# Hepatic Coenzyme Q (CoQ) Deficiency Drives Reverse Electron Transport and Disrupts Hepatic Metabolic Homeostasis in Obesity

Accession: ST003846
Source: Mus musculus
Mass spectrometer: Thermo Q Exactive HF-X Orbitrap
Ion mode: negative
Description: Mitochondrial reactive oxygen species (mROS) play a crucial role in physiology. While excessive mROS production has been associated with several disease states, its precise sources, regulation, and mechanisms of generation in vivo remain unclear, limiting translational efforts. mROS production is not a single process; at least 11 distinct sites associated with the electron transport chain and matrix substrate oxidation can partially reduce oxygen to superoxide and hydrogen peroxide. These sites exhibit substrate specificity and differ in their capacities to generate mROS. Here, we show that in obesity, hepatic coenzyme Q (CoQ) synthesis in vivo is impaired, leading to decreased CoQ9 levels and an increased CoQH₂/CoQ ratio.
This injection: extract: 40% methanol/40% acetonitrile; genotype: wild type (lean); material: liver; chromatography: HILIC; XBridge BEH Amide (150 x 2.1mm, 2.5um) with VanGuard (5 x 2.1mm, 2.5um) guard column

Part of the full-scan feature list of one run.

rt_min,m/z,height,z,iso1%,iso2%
3.49,247.014,2.7e5,1,8,-
3.51,103.040,6.2e5,1,3,-
3.51,277.854,2.0e5,1,5,35
3.53,151.026,6.4e5,1,4,-
3.63,189.041,7.5e5,1,6,-
3.65,223.083,3.4e5,1,8,-
3.65,163.061,3.3e5,1,7,-
3.74,203.083,4.2e5,1,10,-
3.74,103.040,2.5e5,-,-,-
3.82,218.104,2.6e5,1,8,-
3.84,119.035,2.7e5,1,5,-
3.86,164.072,1.1e6,1,10,-
3.93,243.062,2.1e5,1,10,-
4.07,130.088,3.0e6,1,7,-
4.07,212.091,3.2e5,1,8,-
4.11,116.035,5.3e5,-,-,-
4.14,247.843,5.0e5,-,-,-
4.14,245.845,4.6e5,-,-,-
4.14,75.009,2.6e5,-,-,-
4.14,269.890,2.5e5,-,-,-
4.14,223.020,2.3e5,-,-,-
4.14,271.888,2.2e5,-,-,-
4.16,172.958,7.5e5,-,-,-
4.16,116.929,3.9e5,-,-,-
4.18,119.035,5.6e5,1,4,-
4.25,182.032,1.4e6,-,-,-
4.25,181.029,4.5e5,-,-,-
4.30,128.035,1.8e6,1,5,-
4.30,99.006,4.6e5,1,2,-
4.30,181.010,2.9e5,1,5,-
4.30,204.971,2.5e5,-,-,-
4.32,146.046,1.9e6,1,5,-
4.32,94.981,1.1e6,-,-,-
4.32,151.061,6.2e5,1,5,-
4.32,165.034,2.8e5,-,-,-
4.32,194.906,2.4e5,-,-,-
4.37,105.019,4.7e5,-,-,-
4.40,98.972,3.6e5,-,-,-
4.40,101.061,2.4e5,-,-,-
4.40,126.011,2.3e5,-,-,-
4.46,124.033,2.1e5,-,-,-
4.46,521.033,1.9e5,-,-,-
4.48,126.003,3.3e6,1,2,-
4.48,249.022,2.4e6,1,4,8
4.48,126.011,4.2e5,-,-,-
4.48,124.032,3.2e5,-,-,-
4.48,125.004,2.5e5,-,-,-
4.50,134.866,5.6e6,-,-,-
4.50,187.072,3.6e6,1,7,1
4.50,271.004,2.5e6,1,5,9
4.50,186.104,1.5e6,1,11,-
4.50,206.011,1.2e6,1,4,4
4.50,73.029,1.1e6,-,-,-
4.50,155.002,5.9e5,-,-,-
4.50,147.947,3.7e5,1,5,48
4.50,230.766,3.6e5,-,-,-
4.50,234.762,3.3e5,-,-,-
4.50,312.087,3.2e5,1,16,-
4.50,101.061,3.0e5,1,6,-
4.50,123.982,2.8e5,-,-,-
4.50,269.890,2.3e5,1,7,-
4.50,418.001,2.2e5,-,-,-
4.50,121.030,2.2e5,1,7,-
4.50,103.957,2.1e5,-,-,-
4.52,130.087,1.9e6,1,6,-
4.52,176.093,7.9e5,1,8,-
4.52,223.798,4.0e5,1,10,-
4.52,89.024,2.8e5,-,-,-
4.54,196.073,3.4e5,1,10,-
4.65,119.017,4.2e5,-,-,-
4.76,116.929,4.0e5,-,-,-
4.76,194.906,2.1e5,-,-,-
4.83,148.044,3.9e5,1,4,4
4.85,134.866,5.2e6,-,-,-
4.85,297.973,7.1e5,1,2,31
4.85,123.902,6.4e5,-,-,-
4.85,375.950,2.9e5,1,18,30
4.85,174.954,2.4e5,-,-,-
4.87,124.033,2.1e5,-,-,-
4.94,123.982,1.9e5,-,-,-
4.94,166.029,1.9e5,-,-,-
4.97,124.032,2.2e5,-,-,-
5.03,126.012,3.6e5,-,-,-
5.03,361.093,2.7e5,1,11,-
5.05,96.977,2.7e5,-,-,-
5.05,123.983,2.3e5,-,-,-
5.05,125.005,2.1e5,-,-,-
5.07,124.032,2.9e5,-,-,-
5.07,101.061,2.2e5,-,-,-
5.09,123.982,2.1e5,-,-,-
5.11,249.022,1.6e6,1,4,9
5.11,125.007,5.2e5,-,-,-
5.14,124.008,6.0e7,1,2,1
5.14,79.957,1.1e6,-,-,-
5.14,281.997,5.6e5,1,7,5
5.14,125.899,2.1e5,-,-,-
5.16,135.030,4.6e5,1,5,-
5.16,304.071,2.3e5,1,9,-
5.18,222.135,4.7e5,1,8,-
5.18,352.122,4.5e5,-,-,-
5.23,180.067,4.7e5,1,9,-
5.23,119.017,2.9e5,1,3,3
5.25,172.958,1.0e6,-,-,-
5.25,146.046,3.5e5,-,-,-
5.25,154.948,2.4e5,-,-,-
5.33,116.929,6.6e5,-,-,-
5.33,194.906,3.6e5,-,-,-
5.33,232.764,3.2e5,-,-,-
5.33,112.923,2.2e5,-,-,-
5.33,381.009,2.1e5,1,14,-
5.35,136.863,2.6e6,-,-,-
5.35,98.972,5.6e5,-,-,-
5.40,134.866,8.3e6,-,-,-
5.40,116.072,1.9e6,1,5,-
5.40,242.052,3.4e5,-,-,-
5.40,234.762,2.0e5,-,-,-
5.42,132.868,7.7e6,-,-,-
5.42,112.923,4.9e5,-,-,-
5.42,264.073,3.1e5,1,14,-
5.42,296.135,3.0e5,1,11,-
5.42,220.996,2.0e5,-,-,-
5.42,156.997,1.9e5,-,-,-
5.44,149.046,3.6e5,-,-,-
5.44,158.911,3.3e5,-,-,-
5.47,187.073,3.2e6,1,7,1
5.47,155.046,5.8e5,1,6,4
5.47,196.073,5.3e5,1,11,-
5.49,217.003,9.1e6,-,-,-
5.49,215.033,4.5e6,1,6,31
5.49,299.006,7.3e5,-,-,-
5.49,223.020,3.8e5,1,8,-
5.49,221.801,3.3e5,-,-,-
5.49,191.020,1.9e5,-,-,-
5.51,98.972,2.9e5,-,-,-
5.53,179.056,1.5e7,1,7,1
5.53,89.025,4.8e6,1,3,1
5.53,113.025,4.0e6,1,5,1
5.53,239.077,2.8e6,1,8,1
5.53,71.014,2.6e6,1,3,-
5.53,101.024,2.6e6,1,4,-
5.53,161.046,2.5e6,1,7,1
5.53,119.035,2.2e6,1,4,1
5.53,143.035,1.9e6,1,5,1
5.53,359.120,1.4e6,1,12,3
5.53,131.035,7.1e5,1,5,-
5.53,87.009,6.0e5,1,3,4
5.53,85.030,5.4e5,1,6,-
5.53,149.046,4.7e5,-,-,-
5.53,223.799,3.6e5,-,-,-
5.53,95.014,2.7e5,-,-,-
5.56,367.106,1.4e6,1,12,2
5.56,218.007,5.4e5,-,-,-
5.56,366.109,3.2e5,-,-,-
5.56,225.796,1.9e5,-,-,-
5.58,135.030,4.8e6,1,5,1
5.58,156.912,1.0e6,1,2,-
5.58,112.923,5.1e5,-,-,-
5.58,230.766,2.4e5,-,-,-
5.58,114.921,2.1e5,-,-,-
5.60,134.866,8.1e6,-,-,-
5.60,138.860,3.4e5,-,-,-
5.65,114.056,7.2e5,1,5,-
5.69,125.018,1.1e6,1,5,4
5.69,186.104,1.0e6,-,-,-
5.69,96.976,6.9e5,-,-,-
5.69,201.026,2.9e5,-,-,-
5.69,228.081,2.8e5,-,-,-
5.69,98.007,2.1e5,-,-,-
5.72,172.958,9.7e5,-,-,-
5.72,94.981,9.0e5,-,-,-
5.72,154.948,2.3e5,-,-,-
5.74,116.929,8.0e5,-,-,-
5.76,98.972,1.2e6,-,-,-
5.76,123.902,1.0e6,1,1,34
5.76,194.906,4.9e5,-,-,-
5.76,99.006,2.8e5,-,-,-
5.79,174.993,5.9e5,1,4,-
5.81,134.866,6.0e6,-,-,-
5.81,132.868,5.6e6,-,-,-
5.81,136.863,2.1e6,-,-,-
5.81,156.913,2.2e5,-,-,-
5.85,119.017,1.0e6,1,3,-
5.85,179.038,4.0e5,-,-,-
5.85,156.024,3.5e5,-,-,-
5.85,140.029,2.5e5,-,-,-
5.85,124.010,2.3e5,-,-,-
5.85,243.092,2.0e5,-,-,-
5.91,156.991,1.1e8,1,5,8
5.91,352.945,1.3e7,1,8,21
5.91,450.922,7.5e6,1,10,27
5.91,254.968,5.8e6,1,6,15
5.91,548.899,3.3e6,1,14,34
5.91,646.876,1.6e6,1,15,38
5.91,408.911,7.6e5,-,-,-
5.91,310.934,7.4e5,-,-,-
5.91,744.854,6.4e5,-,-,-
5.91,506.888,4.0e5,-,-,-
5.91,746.852,3.2e5,-,-,-
5.91,842.834,3.2e5,-,-,-
5.91,686.812,3.1e5,-,-,-
